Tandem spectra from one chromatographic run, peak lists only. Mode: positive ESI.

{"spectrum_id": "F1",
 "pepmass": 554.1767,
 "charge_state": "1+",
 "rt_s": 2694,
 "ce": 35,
 "mass_to_charge": [341.085, 370.937, 491.164, 509.216, 517.408, 518.487, 525.609, 535.263, 536.135, 537.236],
 "rel": [11, 100, 30, 38, 22, 29, 13, 40, 65, 11]}

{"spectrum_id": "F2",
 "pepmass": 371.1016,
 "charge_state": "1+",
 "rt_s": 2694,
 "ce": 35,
 "mass_to_charge": [353.328, 355.089],
 "rel": [5, 100]}

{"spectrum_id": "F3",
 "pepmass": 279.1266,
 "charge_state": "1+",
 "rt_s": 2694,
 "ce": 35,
 "mass_to_charge": [95.103, 193.068, 207.089, 209.129, 221.153, 235.062, 243.305, 252.996, 261.273, 263.131],
 "rel": [9, 74, 17, 11, 48, 100, 10, 16, 33, 45]}

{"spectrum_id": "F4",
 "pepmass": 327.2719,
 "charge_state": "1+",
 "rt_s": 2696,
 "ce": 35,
 "mass_to_charge": [155.189, 213.124, 227.152, 281.170, 282.286, 283.282, 291.205, 308.307, 309.196, 310.266],
 "rel": [3, 4, 3, 5, 5, 5, 5, 12, 100, 21]}

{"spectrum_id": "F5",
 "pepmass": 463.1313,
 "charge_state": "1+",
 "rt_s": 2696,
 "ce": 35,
 "mass_to_charge": [193.001, 207.197, 208.071, 209.002, 210.033, 399.470, 417.492, 421.846, 445.387, 454.198],
 "rel": [23, 21, 18, 18, 17, 17, 36, 30, 100, 22]}

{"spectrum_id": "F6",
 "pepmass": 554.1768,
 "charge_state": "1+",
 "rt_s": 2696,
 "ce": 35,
 "mass_to_charge": [371.053, 381.210, 491.255, 509.411, 517.329, 518.359, 519.133, 535.112, 536.195, 537.336],
 "rel": [65, 22, 23, 15, 20, 12, 23, 19, 100, 29]}

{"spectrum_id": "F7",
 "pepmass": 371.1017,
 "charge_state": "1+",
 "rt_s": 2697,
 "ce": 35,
 "mass_to_charge": [353.296, 355.032],
 "rel": [4, 100]}

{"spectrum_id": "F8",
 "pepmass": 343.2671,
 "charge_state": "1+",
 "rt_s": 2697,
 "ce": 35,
 "mass_to_charge": [111.137, 137.068, 175.180, 237.232, 249.293, 301.299, 301.988, 307.260, 325.204],
 "rel": [4, 3, 7, 3, 5, 14, 5, 11, 100]}

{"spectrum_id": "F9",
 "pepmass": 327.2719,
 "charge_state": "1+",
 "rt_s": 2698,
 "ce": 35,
 "mass_to_charge": [213.007, 227.193, 249.191, 281.240, 283.159, 291.231, 297.221, 308.249, 309.206, 310.215],
 "rel": [5, 7, 14, 5, 5, 5, 4, 11, 100, 19]}

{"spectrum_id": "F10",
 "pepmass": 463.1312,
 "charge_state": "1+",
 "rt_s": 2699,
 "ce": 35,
 "mass_to_charge": [193.068, 194.096, 195.073, 207.064, 208.180, 417.257, 422.031, 444.514, 445.162, 445.838],
 "rel": [23, 24, 18, 17, 15, 14, 47, 26, 100, 18]}

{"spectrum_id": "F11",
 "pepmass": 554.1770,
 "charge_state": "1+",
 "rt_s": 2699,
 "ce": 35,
 "mass_to_charge": [365.297, 371.112, 473.305, 491.044, 493.273, 508.273, 509.170, 518.694, 535.777, 536.533],
 "rel": [14, 100, 15, 43, 16, 26, 10, 42, 61, 38]}

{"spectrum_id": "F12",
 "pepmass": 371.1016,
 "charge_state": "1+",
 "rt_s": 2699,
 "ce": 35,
 "mass_to_charge": [355.055],
 "rel": [100]}

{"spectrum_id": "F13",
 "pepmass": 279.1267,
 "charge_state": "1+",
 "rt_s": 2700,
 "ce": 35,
 "mass_to_charge": [193.050, 204.990, 207.120, 209.076, 221.076, 235.002, 237.122, 252.924, 261.183, 263.021],
 "rel": [56, 8, 18, 12, 42, 100, 10, 16, 20, 36]}

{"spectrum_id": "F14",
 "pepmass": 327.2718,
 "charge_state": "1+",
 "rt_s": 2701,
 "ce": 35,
 "mass_to_charge": [129.086, 213.135, 227.157, 249.290, 269.147, 280.880, 283.199, 291.289, 309.273, 310.300],
 "rel": [4, 6, 5, 15, 3, 5, 6, 4, 100, 19]}

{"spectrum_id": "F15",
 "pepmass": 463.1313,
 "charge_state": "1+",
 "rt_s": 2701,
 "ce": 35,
 "mass_to_charge": [193.014, 194.079, 195.188, 336.345, 370.967, 403.295, 417.114, 422.186, 444.486, 445.355],
 "rel": [45, 39, 17, 15, 17, 20, 40, 37, 52, 100]}

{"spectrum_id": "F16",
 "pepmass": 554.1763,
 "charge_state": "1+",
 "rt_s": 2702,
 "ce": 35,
 "mass_to_charge": [370.785, 473.368, 491.329, 505.552, 507.284, 509.145, 518.495, 534.168, 535.168, 536.089],
 "rel": [67, 33, 65, 20, 26, 73, 33, 28, 53, 100]}

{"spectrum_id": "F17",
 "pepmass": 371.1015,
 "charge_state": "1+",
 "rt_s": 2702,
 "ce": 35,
 "mass_to_charge": [353.302, 355.117],
 "rel": [4, 100]}

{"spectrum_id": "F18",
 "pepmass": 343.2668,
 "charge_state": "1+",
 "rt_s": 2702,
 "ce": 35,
 "mass_to_charge": [109.131, 111.137, 123.166, 137.092, 175.093, 249.138, 297.196, 301.301, 307.163, 325.175],
 "rel": [5, 4, 8, 5, 7, 4, 4, 13, 5, 100]}

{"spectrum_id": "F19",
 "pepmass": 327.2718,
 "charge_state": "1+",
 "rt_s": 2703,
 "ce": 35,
 "mass_to_charge": [143.055, 213.074, 227.031, 281.311, 283.131, 291.278, 309.208, 310.207],
 "rel": [4, 5, 5, 5, 6, 5, 100, 25]}

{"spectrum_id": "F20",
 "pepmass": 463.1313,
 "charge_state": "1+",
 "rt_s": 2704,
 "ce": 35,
 "mass_to_charge": [193.004, 207.167, 208.202, 249.109, 371.150, 400.273, 404.735, 417.225, 422.159, 445.104],
 "rel": [9, 9, 8, 7, 9, 7, 8, 13, 9, 100]}

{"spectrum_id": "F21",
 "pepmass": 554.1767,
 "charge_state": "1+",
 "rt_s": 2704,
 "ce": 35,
 "mass_to_charge": [326.811, 370.900, 455.388, 491.268, 509.061, 517.776, 519.028, 534.453, 535.778, 536.409],
 "rel": [26, 100, 33, 50, 50, 27, 47, 36, 97, 79]}

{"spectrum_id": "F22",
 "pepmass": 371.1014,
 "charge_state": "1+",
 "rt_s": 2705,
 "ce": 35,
 "mass_to_charge": [355.084],
 "rel": [100]}

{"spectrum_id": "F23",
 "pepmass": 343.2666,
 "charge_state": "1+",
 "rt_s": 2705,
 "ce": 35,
 "mass_to_charge": [123.131, 137.130, 175.227, 247.086, 249.104, 297.053, 301.287, 302.080, 307.314, 325.329],
 "rel": [7, 7, 6, 3, 9, 4, 12, 6, 3, 100]}

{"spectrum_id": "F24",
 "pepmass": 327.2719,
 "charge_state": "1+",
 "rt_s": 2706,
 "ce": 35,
 "mass_to_charge": [213.198, 227.116, 249.212, 250.951, 281.245, 283.172, 285.852, 291.210, 309.192, 310.208],
 "rel": [6, 5, 12, 4, 5, 3, 4, 5, 100, 26]}

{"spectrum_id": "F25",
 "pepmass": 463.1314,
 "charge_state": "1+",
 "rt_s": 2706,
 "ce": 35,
 "mass_to_charge": [194.209, 207.122, 375.243, 403.440, 417.464, 422.287, 427.303, 444.455, 445.187, 448.189],
 "rel": [27, 12, 10, 11, 16, 46, 17, 35, 100, 16]}

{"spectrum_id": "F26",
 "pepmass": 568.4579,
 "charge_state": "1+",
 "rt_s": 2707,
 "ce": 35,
 "mass_to_charge": [368.414, 370.970, 550.423],
 "rel": [100, 6, 4]}

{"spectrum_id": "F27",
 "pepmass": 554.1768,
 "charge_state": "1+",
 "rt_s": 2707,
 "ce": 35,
 "mass_to_charge": [340.351, 370.956, 490.208, 491.251, 508.180, 509.117, 518.237, 519.101, 535.452, 536.203],
 "rel": [36, 65, 26, 34, 17, 20, 44, 43, 46, 100]}

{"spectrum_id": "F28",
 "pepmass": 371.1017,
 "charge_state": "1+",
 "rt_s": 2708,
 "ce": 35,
 "mass_to_charge": [353.284, 355.131],
 "rel": [3, 100]}

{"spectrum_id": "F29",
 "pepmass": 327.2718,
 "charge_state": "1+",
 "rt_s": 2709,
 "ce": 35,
 "mass_to_charge": [213.127, 227.093, 249.114, 251.172, 281.233, 282.337, 283.208, 291.308, 309.316, 310.288],
 "rel": [10, 6, 14, 4, 4, 5, 5, 4, 100, 19]}

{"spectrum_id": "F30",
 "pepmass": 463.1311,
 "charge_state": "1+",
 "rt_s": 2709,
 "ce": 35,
 "mass_to_charge": [193.138, 195.027, 207.142, 209.216, 370.982, 400.115, 417.019, 421.751, 444.378, 445.086],
 "rel": [12, 9, 7, 10, 8, 11, 11, 12, 12, 100]}

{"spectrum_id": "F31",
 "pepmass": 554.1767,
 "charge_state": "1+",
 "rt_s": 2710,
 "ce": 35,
 "mass_to_charge": [340.324, 364.705, 371.005, 448.197, 491.229, 508.179, 509.347, 519.097, 535.364, 536.199],
 "rel": [46, 21, 89, 28, 47, 34, 57, 39, 38, 100]}

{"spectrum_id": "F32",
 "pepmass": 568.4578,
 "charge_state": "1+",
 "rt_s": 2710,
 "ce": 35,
 "mass_to_charge": [368.444, 371.110],
 "rel": [100, 8]}

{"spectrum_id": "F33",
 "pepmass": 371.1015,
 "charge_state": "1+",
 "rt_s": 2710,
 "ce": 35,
 "mass_to_charge": [352.676, 353.348, 355.139],
 "rel": [3, 4, 100]}

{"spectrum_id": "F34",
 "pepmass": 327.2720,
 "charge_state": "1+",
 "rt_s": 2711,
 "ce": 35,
 "mass_to_charge": [155.018, 213.244, 215.110, 227.081, 251.165, 281.329, 283.140, 291.276, 309.224, 310.290],
 "rel": [3, 4, 4, 4, 4, 4, 5, 6, 100, 17]}

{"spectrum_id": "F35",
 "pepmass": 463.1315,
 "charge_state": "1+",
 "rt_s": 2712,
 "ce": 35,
 "mass_to_charge": [193.099, 194.977, 209.126, 225.193, 384.301, 403.316, 422.093, 426.802, 444.886, 446.423],
 "rel": [27, 10, 15, 9, 9, 9, 13, 9, 100, 9]}

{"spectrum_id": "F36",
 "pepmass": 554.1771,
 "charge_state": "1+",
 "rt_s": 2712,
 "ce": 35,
 "mass_to_charge": [371.155, 473.017, 490.276, 491.306, 500.857, 508.301, 518.953, 535.048, 535.758, 536.553],
 "rel": [100, 19, 14, 41, 14, 42, 33, 37, 46, 23]}

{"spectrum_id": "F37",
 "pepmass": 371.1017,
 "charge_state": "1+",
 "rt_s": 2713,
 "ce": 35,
 "mass_to_charge": [352.801, 355.079],
 "rel": [3, 100]}

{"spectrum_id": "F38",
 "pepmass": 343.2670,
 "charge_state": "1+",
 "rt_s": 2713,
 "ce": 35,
 "mass_to_charge": [109.031, 111.136, 123.147, 125.132, 137.162, 298.253, 301.175, 301.906, 307.209, 325.202],
 "rel": [4, 4, 10, 4, 3, 5, 9, 4, 5, 100]}

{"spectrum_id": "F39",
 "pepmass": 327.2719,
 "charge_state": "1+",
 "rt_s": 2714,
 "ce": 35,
 "mass_to_charge": [215.081, 229.173, 233.166, 249.234, 250.891, 281.142, 283.171, 291.251, 309.237, 310.247],
 "rel": [13, 4, 11, 17, 9, 5, 5, 6, 100, 22]}

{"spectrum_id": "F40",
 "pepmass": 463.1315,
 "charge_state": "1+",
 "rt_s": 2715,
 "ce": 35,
 "mass_to_charge": [193.119, 195.074, 207.180, 208.036, 381.039, 403.074, 421.952, 427.297, 444.464, 445.345],
 "rel": [20, 18, 19, 15, 14, 14, 19, 12, 19, 100]}

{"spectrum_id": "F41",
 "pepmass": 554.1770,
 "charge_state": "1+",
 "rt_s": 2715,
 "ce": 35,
 "mass_to_charge": [337.366, 342.226, 370.885, 491.251, 504.813, 512.984, 518.414, 519.063, 535.387, 536.258],
 "rel": [15, 23, 100, 35, 22, 13, 33, 22, 39, 92]}

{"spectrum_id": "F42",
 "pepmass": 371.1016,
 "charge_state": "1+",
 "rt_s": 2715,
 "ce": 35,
 "mass_to_charge": [355.037],
 "rel": [100]}

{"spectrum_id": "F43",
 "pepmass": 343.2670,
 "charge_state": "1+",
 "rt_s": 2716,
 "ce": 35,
 "mass_to_charge": [109.017, 123.069, 151.145, 165.125, 249.294, 297.083, 298.003, 301.218, 307.217, 325.259],
 "rel": [3, 8, 4, 4, 8, 5, 3, 9, 7, 100]}

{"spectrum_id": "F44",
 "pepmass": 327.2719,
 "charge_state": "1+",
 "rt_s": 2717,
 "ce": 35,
 "mass_to_charge": [214.999, 227.147, 228.161, 229.210, 233.096, 249.274, 250.929, 291.224, 309.206, 310.238],
 "rel": [17, 6, 7, 6, 12, 10, 10, 7, 100, 18]}

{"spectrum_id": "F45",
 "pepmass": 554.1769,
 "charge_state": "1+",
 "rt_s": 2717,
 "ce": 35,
 "mass_to_charge": [367.374, 370.955, 387.014, 472.718, 491.065, 509.400, 518.936, 535.402, 536.377, 537.198],
 "rel": [22, 95, 18, 38, 23, 43, 100, 34, 80, 17]}

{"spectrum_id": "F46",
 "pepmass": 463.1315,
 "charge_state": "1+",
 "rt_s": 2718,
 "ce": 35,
 "mass_to_charge": [194.239, 207.158, 398.963, 403.287, 404.493, 416.904, 417.739, 422.090, 444.497, 445.288],
 "rel": [18, 16, 13, 19, 11, 19, 14, 26, 34, 100]}

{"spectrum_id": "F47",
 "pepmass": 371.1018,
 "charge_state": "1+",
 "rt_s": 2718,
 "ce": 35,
 "mass_to_charge": [353.396, 355.039],
 "rel": [4, 100]}

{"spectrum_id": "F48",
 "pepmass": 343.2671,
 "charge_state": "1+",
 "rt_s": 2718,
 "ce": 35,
 "mass_to_charge": [109.035, 123.118, 137.093, 175.090, 249.246, 297.154, 298.179, 301.291, 307.231, 325.240],
 "rel": [4, 10, 5, 5, 9, 5, 8, 11, 4, 100]}

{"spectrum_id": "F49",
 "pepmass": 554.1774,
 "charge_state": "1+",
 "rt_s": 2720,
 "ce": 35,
 "mass_to_charge": [370.945, 491.156, 509.102, 517.003, 518.102, 518.871, 534.183, 535.314, 536.260, 537.133],
 "rel": [100, 8, 5, 3, 4, 13, 4, 19, 28, 4]}

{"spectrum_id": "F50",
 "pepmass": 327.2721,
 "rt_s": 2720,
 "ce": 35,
 "mass_to_charge": [153.189, 213.199, 215.039, 228.215, 229.235, 233.081, 249.200, 251.189, 291.282, 309.227],
 "rel": [7, 7, 22, 6, 11, 24, 10, 7, 8, 100]}

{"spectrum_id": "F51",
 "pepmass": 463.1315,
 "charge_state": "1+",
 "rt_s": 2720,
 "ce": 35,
 "mass_to_charge": [194.142, 208.181, 371.277, 381.255, 403.305, 417.355, 427.046, 428.762, 444.098, 445.141],
 "rel": [13, 21, 15, 19, 27, 14, 14, 12, 16, 100]}

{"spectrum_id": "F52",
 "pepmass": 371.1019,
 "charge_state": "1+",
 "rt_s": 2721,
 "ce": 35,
 "mass_to_charge": [353.277, 355.184],
 "rel": [4, 100]}

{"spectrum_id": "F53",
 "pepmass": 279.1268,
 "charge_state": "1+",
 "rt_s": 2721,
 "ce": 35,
 "mass_to_charge": [149.127, 193.026, 204.965, 207.214, 209.102, 221.083, 235.044, 253.145, 261.236, 263.031],
 "rel": [9, 86, 11, 20, 13, 56, 100, 14, 39, 43]}

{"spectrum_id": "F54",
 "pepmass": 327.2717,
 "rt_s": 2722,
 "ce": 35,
 "mass_to_charge": [213.053, 215.096, 227.210, 228.105, 229.206, 233.096, 249.075, 251.197, 309.223, 310.354],
 "rel": [6, 14, 6, 7, 6, 15, 14, 6, 100, 21]}

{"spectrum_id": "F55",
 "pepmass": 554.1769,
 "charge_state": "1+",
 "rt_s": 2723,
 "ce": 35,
 "mass_to_charge": [370.863, 423.973, 473.454, 491.148, 509.167, 517.861, 518.814, 535.019, 536.231, 537.145],
 "rel": [100, 14, 12, 40, 16, 12, 58, 35, 75, 15]}

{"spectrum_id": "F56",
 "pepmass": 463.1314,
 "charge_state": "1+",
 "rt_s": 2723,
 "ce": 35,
 "mass_to_charge": [193.096, 194.081, 195.120, 207.042, 371.122, 405.346, 417.259, 421.923, 427.183, 444.979],
 "rel": [15, 12, 13, 18, 12, 13, 14, 16, 23, 100]}

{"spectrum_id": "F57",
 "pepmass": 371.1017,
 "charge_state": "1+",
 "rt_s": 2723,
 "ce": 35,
 "mass_to_charge": [353.278, 355.044],
 "rel": [3, 100]}

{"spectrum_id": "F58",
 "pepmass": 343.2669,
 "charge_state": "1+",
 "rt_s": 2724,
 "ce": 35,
 "mass_to_charge": [175.148, 247.060, 249.296, 273.023, 298.303, 301.329, 302.039, 307.324, 325.316],
 "rel": [5, 4, 10, 4, 13, 10, 3, 6, 100]}

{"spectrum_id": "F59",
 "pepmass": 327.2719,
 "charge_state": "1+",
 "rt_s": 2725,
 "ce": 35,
 "mass_to_charge": [213.078, 215.197, 227.166, 233.031, 249.236, 251.125, 281.243, 291.216, 309.262, 310.245],
 "rel": [7, 10, 6, 10, 10, 6, 7, 8, 100, 23]}

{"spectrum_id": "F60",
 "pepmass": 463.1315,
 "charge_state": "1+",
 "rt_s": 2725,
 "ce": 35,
 "mass_to_charge": [192.977, 195.054, 207.189, 208.160, 358.790, 371.010, 400.032, 422.120, 444.211, 445.101],
 "rel": [13, 9, 10, 11, 9, 9, 11, 16, 9, 100]}

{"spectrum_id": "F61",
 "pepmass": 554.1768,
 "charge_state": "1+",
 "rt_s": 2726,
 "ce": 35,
 "mass_to_charge": [371.110, 423.485, 490.883, 508.201, 509.299, 518.835, 523.246, 535.667, 536.311, 537.232],
 "rel": [100, 27, 46, 17, 32, 34, 20, 42, 54, 18]}

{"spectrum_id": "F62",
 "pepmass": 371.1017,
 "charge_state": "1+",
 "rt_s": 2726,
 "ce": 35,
 "mass_to_charge": [353.116, 355.154],
 "rel": [4, 100]}

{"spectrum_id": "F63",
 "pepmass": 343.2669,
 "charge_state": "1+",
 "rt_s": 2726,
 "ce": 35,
 "mass_to_charge": [109.141, 151.073, 175.144, 249.269, 271.201, 297.337, 298.295, 301.332, 307.213, 325.204],
 "rel": [7, 4, 9, 10, 4, 7, 29, 22, 7, 100]}

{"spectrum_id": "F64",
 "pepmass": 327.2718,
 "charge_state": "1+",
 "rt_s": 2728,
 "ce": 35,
 "mass_to_charge": [215.086, 227.148, 233.067, 249.219, 250.857, 281.116, 291.178, 297.152, 309.198, 310.215],
 "rel": [9, 7, 7, 17, 12, 11, 6, 13, 100, 29]}

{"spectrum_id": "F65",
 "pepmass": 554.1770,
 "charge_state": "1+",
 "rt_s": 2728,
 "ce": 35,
 "mass_to_charge": [369.257, 371.018, 431.252, 473.347, 491.213, 494.345, 509.286, 518.311, 535.445, 536.263],
 "rel": [16, 100, 19, 16, 58, 31, 48, 34, 47, 99]}

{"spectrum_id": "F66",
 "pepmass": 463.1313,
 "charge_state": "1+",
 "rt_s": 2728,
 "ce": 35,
 "mass_to_charge": [193.034, 195.132, 207.176, 398.743, 405.241, 417.311, 422.261, 426.349, 444.784, 445.426],
 "rel": [23, 17, 15, 16, 16, 18, 27, 13, 100, 34]}

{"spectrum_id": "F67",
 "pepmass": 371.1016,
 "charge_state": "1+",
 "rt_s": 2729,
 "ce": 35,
 "mass_to_charge": [353.376, 355.074],
 "rel": [4, 100]}

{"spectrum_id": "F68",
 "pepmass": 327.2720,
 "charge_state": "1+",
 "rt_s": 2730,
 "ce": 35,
 "mass_to_charge": [213.042, 214.958, 226.991, 249.223, 251.124, 283.149, 291.228, 297.199, 309.101, 310.250],
 "rel": [5, 6, 6, 10, 6, 7, 6, 16, 100, 22]}

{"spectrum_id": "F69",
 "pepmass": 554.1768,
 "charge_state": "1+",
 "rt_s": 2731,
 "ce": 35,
 "mass_to_charge": [370.968, 381.396, 473.226, 490.795, 491.433, 508.555, 509.291, 518.565, 535.373, 536.391],
 "rel": [100, 16, 19, 18, 26, 21, 24, 17, 74, 91]}

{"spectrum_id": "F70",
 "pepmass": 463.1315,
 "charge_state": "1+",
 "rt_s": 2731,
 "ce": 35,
 "mass_to_charge": [193.192, 375.223, 399.203, 401.453, 417.232, 418.924, 422.120, 427.140, 444.307, 445.165],
 "rel": [26, 11, 11, 10, 17, 11, 15, 11, 23, 100]}

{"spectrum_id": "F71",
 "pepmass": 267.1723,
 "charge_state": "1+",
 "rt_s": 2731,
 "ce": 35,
 "mass_to_charge": [99.032, 123.132, 154.950, 210.996, 231.267, 249.209],
 "rel": [20, 6, 31, 100, 4, 14]}

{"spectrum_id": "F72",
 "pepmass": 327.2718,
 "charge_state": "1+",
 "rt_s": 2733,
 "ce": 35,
 "mass_to_charge": [213.097, 215.087, 233.162, 249.214, 281.193, 283.161, 291.235, 297.186, 309.229, 310.256],
 "rel": [7, 6, 5, 11, 5, 6, 5, 21, 100, 19]}

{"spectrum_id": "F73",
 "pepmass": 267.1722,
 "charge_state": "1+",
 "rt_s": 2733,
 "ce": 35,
 "mass_to_charge": [99.032, 123.137, 154.915, 209.220, 211.103, 231.240, 249.137],
 "rel": [25, 4, 34, 4, 100, 3, 14]}

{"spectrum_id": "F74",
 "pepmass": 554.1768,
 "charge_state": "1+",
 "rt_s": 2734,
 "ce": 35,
 "mass_to_charge": [370.988, 473.066, 491.300, 508.336, 509.211, 517.663, 518.795, 535.608, 536.460, 537.240],
 "rel": [100, 18, 24, 20, 41, 17, 48, 73, 42, 16]}

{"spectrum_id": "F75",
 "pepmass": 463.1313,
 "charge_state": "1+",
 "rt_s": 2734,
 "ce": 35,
 "mass_to_charge": [193.116, 194.155, 195.022, 208.057, 209.041, 399.020, 416.856, 422.289, 444.526, 445.202],
 "rel": [25, 23, 23, 26, 20, 16, 19, 26, 38, 100]}

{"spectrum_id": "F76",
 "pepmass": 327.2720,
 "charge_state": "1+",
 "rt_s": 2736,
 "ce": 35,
 "mass_to_charge": [213.194, 249.286, 281.084, 282.306, 283.289, 291.307, 297.142, 308.692, 309.294, 310.233],
 "rel": [8, 14, 8, 7, 8, 8, 23, 37, 100, 24]}

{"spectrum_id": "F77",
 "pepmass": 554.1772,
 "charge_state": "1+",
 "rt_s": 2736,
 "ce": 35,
 "mass_to_charge": [267.136, 371.026, 490.905, 494.462, 509.045, 518.949, 522.759, 535.272, 536.088, 537.022],
 "rel": [17, 100, 32, 31, 25, 24, 15, 45, 62, 25]}

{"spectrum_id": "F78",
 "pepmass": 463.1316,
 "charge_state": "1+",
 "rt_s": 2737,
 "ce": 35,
 "mass_to_charge": [192.872, 194.034, 195.152, 207.093, 399.935, 416.698, 421.691, 427.048, 444.329, 445.159],
 "rel": [19, 11, 14, 9, 9, 10, 11, 9, 28, 100]}

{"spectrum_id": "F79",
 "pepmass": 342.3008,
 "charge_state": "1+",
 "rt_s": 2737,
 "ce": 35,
 "mass_to_charge": [279.279, 297.094, 300.938, 324.254, 325.153],
 "rel": [5, 100, 7, 18, 4]}

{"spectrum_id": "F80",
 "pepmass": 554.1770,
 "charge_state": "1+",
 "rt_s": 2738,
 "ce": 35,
 "mass_to_charge": [370.910, 493.469, 494.831, 507.863, 509.029, 518.707, 534.226, 535.319, 536.302, 537.382],
 "rel": [100, 4, 4, 5, 3, 19, 4, 25, 22, 7]}

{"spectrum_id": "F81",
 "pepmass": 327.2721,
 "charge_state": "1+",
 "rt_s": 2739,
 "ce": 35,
 "mass_to_charge": [155.140, 213.216, 215.121, 227.048, 249.253, 251.063, 281.262, 291.347, 309.211],
 "rel": [3, 5, 7, 4, 9, 5, 4, 4, 100]}

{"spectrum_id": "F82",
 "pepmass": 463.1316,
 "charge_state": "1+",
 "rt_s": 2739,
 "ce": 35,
 "mass_to_charge": [194.126, 207.119, 208.115, 399.021, 403.175, 417.195, 427.351, 444.740, 445.462, 454.291],
 "rel": [21, 22, 17, 12, 17, 15, 35, 100, 52, 12]}

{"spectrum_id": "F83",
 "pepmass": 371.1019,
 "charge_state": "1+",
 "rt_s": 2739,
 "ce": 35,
 "mass_to_charge": [353.256, 355.061],
 "rel": [4, 100]}

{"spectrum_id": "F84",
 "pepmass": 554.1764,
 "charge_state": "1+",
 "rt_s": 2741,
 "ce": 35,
 "mass_to_charge": [370.934, 489.000, 491.282, 507.187, 509.360, 518.767, 534.539, 535.250, 536.042, 536.896],
 "rel": [100, 4, 6, 4, 3, 17, 7, 12, 25, 10]}

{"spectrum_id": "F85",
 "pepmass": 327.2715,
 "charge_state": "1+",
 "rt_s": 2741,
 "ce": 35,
 "mass_to_charge": [154.947, 213.049, 215.146, 227.246, 251.009, 281.177, 291.201, 309.236],
 "rel": [5, 5, 4, 4, 5, 4, 5, 100]}

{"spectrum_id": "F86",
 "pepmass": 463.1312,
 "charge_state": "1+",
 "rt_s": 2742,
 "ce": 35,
 "mass_to_charge": [193.131, 207.191, 399.181, 405.430, 417.061, 421.870, 427.027, 429.088, 444.841, 445.463],
 "rel": [17, 17, 34, 15, 16, 23, 17, 20, 100, 47]}

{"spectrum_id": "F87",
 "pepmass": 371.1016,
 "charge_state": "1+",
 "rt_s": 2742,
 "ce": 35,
 "mass_to_charge": [353.355, 355.096],
 "rel": [3, 100]}

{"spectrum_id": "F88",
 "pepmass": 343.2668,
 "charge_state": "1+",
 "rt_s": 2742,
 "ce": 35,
 "mass_to_charge": [109.105, 123.156, 175.088, 249.228, 297.144, 298.242, 301.192, 307.285, 325.313, 327.072],
 "rel": [4, 8, 5, 10, 12, 33, 14, 6, 100, 4]}

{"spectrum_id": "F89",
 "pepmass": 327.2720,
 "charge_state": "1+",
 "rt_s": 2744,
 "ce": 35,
 "mass_to_charge": [128.864, 213.100, 227.248, 233.215, 249.229, 281.219, 291.242, 297.184, 309.134, 310.241],
 "rel": [4, 6, 5, 4, 8, 4, 5, 9, 100, 23]}

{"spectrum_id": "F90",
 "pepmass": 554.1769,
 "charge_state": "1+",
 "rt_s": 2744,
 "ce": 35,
 "mass_to_charge": [371.079, 394.219, 491.364, 495.517, 508.237, 509.471, 518.372, 519.104, 535.778, 536.455],
 "rel": [100, 15, 29, 14, 30, 24, 38, 31, 62, 29]}

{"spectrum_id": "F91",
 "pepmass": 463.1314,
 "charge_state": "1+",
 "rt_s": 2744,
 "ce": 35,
 "mass_to_charge": [193.151, 194.098, 207.007, 209.089, 375.210, 398.918, 417.320, 422.157, 444.481, 445.199],
 "rel": [21, 25, 24, 25, 14, 21, 27, 14, 44, 100]}

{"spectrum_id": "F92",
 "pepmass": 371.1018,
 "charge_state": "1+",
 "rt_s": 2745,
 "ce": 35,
 "mass_to_charge": [355.058],
 "rel": [100]}

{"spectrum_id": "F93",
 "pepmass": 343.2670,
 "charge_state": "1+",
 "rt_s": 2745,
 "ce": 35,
 "mass_to_charge": [109.067, 137.175, 249.178, 297.196, 298.292, 301.156, 325.225],
 "rel": [4, 4, 7, 9, 21, 12, 100]}

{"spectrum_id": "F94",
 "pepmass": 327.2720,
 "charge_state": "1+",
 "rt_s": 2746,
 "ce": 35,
 "mass_to_charge": [155.088, 213.213, 248.979, 250.999, 281.259, 283.197, 286.066, 297.145, 309.166, 310.223],
 "rel": [4, 6, 8, 4, 5, 5, 3, 11, 100, 18]}

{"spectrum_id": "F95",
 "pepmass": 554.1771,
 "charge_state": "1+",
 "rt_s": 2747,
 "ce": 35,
 "mass_to_charge": [364.093, 370.962, 379.378, 407.295, 491.511, 509.016, 518.878, 535.371, 536.231, 544.655],
 "rel": [12, 88, 13, 11, 25, 29, 29, 56, 100, 14]}

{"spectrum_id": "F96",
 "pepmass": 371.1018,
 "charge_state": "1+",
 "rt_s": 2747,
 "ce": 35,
 "mass_to_charge": [353.269, 355.075],
 "rel": [4, 100]}

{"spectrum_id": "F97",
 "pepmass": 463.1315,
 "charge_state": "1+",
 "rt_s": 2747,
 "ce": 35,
 "mass_to_charge": [193.190, 194.067, 195.106, 201.183, 209.182, 210.162, 399.150, 402.704, 427.458, 444.859],
 "rel": [37, 12, 11, 8, 7, 7, 9, 7, 13, 100]}

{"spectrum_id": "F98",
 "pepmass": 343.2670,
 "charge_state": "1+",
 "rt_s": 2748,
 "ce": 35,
 "mass_to_charge": [109.128, 175.158, 249.179, 258.838, 271.190, 298.241, 325.203],
 "rel": [9, 4, 6, 3, 3, 18, 100]}

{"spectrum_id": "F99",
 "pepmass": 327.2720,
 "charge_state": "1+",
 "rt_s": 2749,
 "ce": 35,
 "mass_to_charge": [213.189, 227.103, 249.296, 281.185, 285.185, 285.919, 291.294, 297.201, 309.160, 310.288],
 "rel": [5, 5, 7, 5, 3, 4, 5, 6, 100, 17]}

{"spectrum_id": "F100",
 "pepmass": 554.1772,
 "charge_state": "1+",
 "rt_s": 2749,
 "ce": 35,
 "mass_to_charge": [370.924, 445.381, 473.384, 491.319, 509.144, 517.483, 518.937, 535.456, 536.392, 537.405],
 "rel": [92, 21, 28, 53, 74, 34, 28, 100, 62, 19]}

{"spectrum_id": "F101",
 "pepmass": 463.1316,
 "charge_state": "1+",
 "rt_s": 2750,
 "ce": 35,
 "mass_to_charge": [193.082, 194.091, 194.983, 208.132, 209.125, 320.949, 416.962, 418.286, 427.079, 445.076],
 "rel": [15, 10, 15, 16, 9, 8, 15, 7, 13, 100]}

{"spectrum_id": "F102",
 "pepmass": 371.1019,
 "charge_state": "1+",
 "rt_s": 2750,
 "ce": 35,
 "mass_to_charge": [353.286, 355.027],
 "rel": [4, 100]}

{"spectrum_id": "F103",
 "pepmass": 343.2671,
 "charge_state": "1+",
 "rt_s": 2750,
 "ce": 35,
 "mass_to_charge": [111.128, 137.116, 175.093, 283.181, 297.252, 298.259, 301.347, 307.263, 325.293],
 "rel": [4, 4, 4, 4, 9, 17, 17, 5, 100]}

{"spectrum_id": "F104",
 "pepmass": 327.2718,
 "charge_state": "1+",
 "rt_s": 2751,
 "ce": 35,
 "mass_to_charge": [129.106, 213.081, 227.144, 249.090, 280.855, 283.145, 291.097, 297.182, 309.296, 310.268],
 "rel": [5, 5, 6, 13, 9, 6, 6, 8, 100, 17]}

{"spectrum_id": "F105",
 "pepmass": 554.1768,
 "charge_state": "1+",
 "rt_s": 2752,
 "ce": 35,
 "mass_to_charge": [370.995, 491.224, 494.320, 504.705, 507.252, 509.235, 517.913, 518.932, 535.279, 536.564],
 "rel": [100, 41, 19, 13, 16, 19, 30, 27, 73, 90]}

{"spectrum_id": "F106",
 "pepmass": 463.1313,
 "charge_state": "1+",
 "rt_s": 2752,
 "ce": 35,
 "mass_to_charge": [193.077, 194.044, 195.167, 207.062, 209.149, 403.179, 405.434, 417.303, 422.100, 445.224],
 "rel": [28, 28, 25, 28, 28, 28, 21, 30, 17, 100]}

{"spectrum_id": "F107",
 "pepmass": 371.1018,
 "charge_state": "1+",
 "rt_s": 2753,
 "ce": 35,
 "mass_to_charge": [353.165, 355.086],
 "rel": [3, 100]}

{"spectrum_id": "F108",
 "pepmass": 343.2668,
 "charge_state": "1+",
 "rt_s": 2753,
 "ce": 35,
 "mass_to_charge": [109.118, 111.128, 123.079, 137.052, 175.201, 249.312, 298.209, 301.344, 307.259, 325.265],
 "rel": [5, 5, 5, 4, 7, 7, 12, 15, 5, 100]}

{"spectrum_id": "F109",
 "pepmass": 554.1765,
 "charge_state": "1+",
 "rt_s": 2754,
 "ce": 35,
 "mass_to_charge": [223.084, 370.899, 507.449, 509.292, 518.747, 534.390, 535.267, 536.270],
 "rel": [3, 100, 3, 6, 17, 5, 20, 24]}

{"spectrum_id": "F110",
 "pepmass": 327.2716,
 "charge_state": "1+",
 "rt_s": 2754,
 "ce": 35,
 "mass_to_charge": [129.018, 213.172, 227.133, 249.195, 250.999, 291.133, 309.261],
 "rel": [3, 5, 7, 9, 5, 5, 100]}

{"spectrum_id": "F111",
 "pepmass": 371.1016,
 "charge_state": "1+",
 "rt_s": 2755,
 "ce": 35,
 "mass_to_charge": [353.139, 355.049],
 "rel": [4, 100]}

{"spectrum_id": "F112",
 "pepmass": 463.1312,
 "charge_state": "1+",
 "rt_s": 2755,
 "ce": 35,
 "mass_to_charge": [194.050, 209.169, 349.417, 399.175, 399.987, 417.076, 421.879, 427.350, 444.289, 445.251],
 "rel": [18, 11, 9, 19, 9, 22, 17, 9, 19, 100]}

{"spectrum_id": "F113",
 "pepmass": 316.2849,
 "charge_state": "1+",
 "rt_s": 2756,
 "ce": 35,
 "mass_to_charge": [106.059, 253.157, 275.041, 284.930, 298.231, 299.221],
 "rel": [100, 5, 8, 3, 25, 14]}

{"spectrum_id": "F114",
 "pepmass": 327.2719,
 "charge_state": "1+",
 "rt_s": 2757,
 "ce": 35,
 "mass_to_charge": [213.101, 227.063, 249.299, 251.022, 281.318, 291.137, 297.325, 308.357, 309.236, 310.232],
 "rel": [8, 7, 11, 6, 6, 6, 7, 16, 100, 22]}

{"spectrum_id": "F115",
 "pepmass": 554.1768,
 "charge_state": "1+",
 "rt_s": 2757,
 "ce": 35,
 "mass_to_charge": [371.239, 480.114, 490.827, 495.116, 508.488, 509.219, 518.663, 534.988, 535.707, 536.392],
 "rel": [36, 11, 15, 25, 13, 35, 14, 27, 13, 100]}

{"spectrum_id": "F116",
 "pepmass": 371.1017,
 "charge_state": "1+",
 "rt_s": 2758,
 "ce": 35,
 "mass_to_charge": [353.352, 355.093],
 "rel": [5, 100]}

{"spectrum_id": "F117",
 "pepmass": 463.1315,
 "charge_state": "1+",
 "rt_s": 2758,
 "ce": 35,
 "mass_to_charge": [193.054, 194.088, 195.149, 207.240, 208.243, 400.092, 405.327, 417.729, 419.233, 445.215],
 "rel": [7, 8, 9, 9, 11, 7, 14, 8, 8, 100]}

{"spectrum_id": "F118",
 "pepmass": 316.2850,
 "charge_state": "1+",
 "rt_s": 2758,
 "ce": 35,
 "mass_to_charge": [106.112, 255.237, 267.165, 274.957, 285.022, 298.236, 299.125],
 "rel": [100, 75, 5, 12, 4, 20, 9]}

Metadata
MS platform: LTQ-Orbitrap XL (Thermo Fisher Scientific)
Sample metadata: blank injection
Data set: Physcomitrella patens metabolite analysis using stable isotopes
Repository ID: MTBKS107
